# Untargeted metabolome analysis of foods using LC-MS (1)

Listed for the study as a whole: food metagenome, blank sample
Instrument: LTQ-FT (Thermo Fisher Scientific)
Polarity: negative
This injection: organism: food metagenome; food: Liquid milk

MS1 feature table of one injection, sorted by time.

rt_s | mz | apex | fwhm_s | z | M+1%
2636 | 756.381 | 9.4e3 | 15 | 1 | 33
2636 | 560.248 | 4.5e3 | 27 | 1 | 33
2636 | 1214.541 | 4.4e3 | 16 | - | -
2636 | 690.531 | 3.2e3 | 37 | - | -
2636 | 1216.047 | 2.3e3 | 10 | - | -
2636 | 901.896 | 2.1e3 | 10 | 2 | 106
2639 | 179.055 | 1.8e3 | 135 | - | -
2642 | 690.550 | 2.6e3 | 20 | - | -
2642 | 1265.950 | 1.9e3 | 86 | 1 | 34
2646 | 1403.075 | 3.9e3 | 10 | 2 | 143
2649 | 1102.602 | 2.8e3 | 14 | 1 | 58
2653 | 613.803 | 2.8e3 | 29 | - | -
2653 | 369.101 | 2.7e3 | 83 | 1 | 16
2656 | 1447.634 | 2.3e3 | 14 | 2 | 182
2664 | 1096.591 | 2.0e3 | 19 | 1 | 53
2667 | 911.449 | 5.0e3 | 15 | - | -
2667 | 1090.533 | 4.2e3 | 15 | 2 | 114
2667 | 868.940 | 2.4e3 | 15 | 2 | 104
2667 | 1092.038 | 1.8e3 | 15 | - | -
2671 | 896.519 | 7.2e3 | 15 | 1 | 38
2671 | 942.523 | 4.8e3 | 15 | 1 | 49
2671 | 1239.540 | 2.4e3 | 15 | 3 | 126
2675 | 1005.956 | 2.0e3 | 16 | 2 | 116
2679 | 910.957 | 3.7e3 | 16 | 1 | 40
2683 | 187.006 | 6.9e3 | 19 | 1 | 9
2683 | 953.476 | 5.2e3 | 19 | 1 | 51
2683 | 833.426 | 3.3e3 | 19 | - | -
2690 | 187.006 | 8.2e3 | 25 | 1 | 8
2690 | 880.425 | 4.1e3 | 14 | 1 | 46
2694 | 1235.616 | 1.1e4 | 17 | 1 | 62
2694 | 187.006 | 6.6e3 | 21 | 1 | 9
2697 | 1279.657 | 1.3e4 | 14 | 1 | 68
2701 | 693.314 | 4.8e3 | 21 | 1 | 37
2701 | 1180.022 | 3.4e3 | 17 | 2 | 130
2704 | 790.911 | 5.3e3 | 14 | 2 | 68
2708 | 752.917 | 1.4e4 | 18 | 2 | 93
2711 | 732.381 | 2.0e3 | 29 | 1 | 39
2715 | 1223.535 | 1.4e4 | 11 | 2 | 131
2715 | 1045.581 | 3.2e3 | 16 | - | -
2715 | 1321.348 | 2.5e3 | 13 | 3 | 177
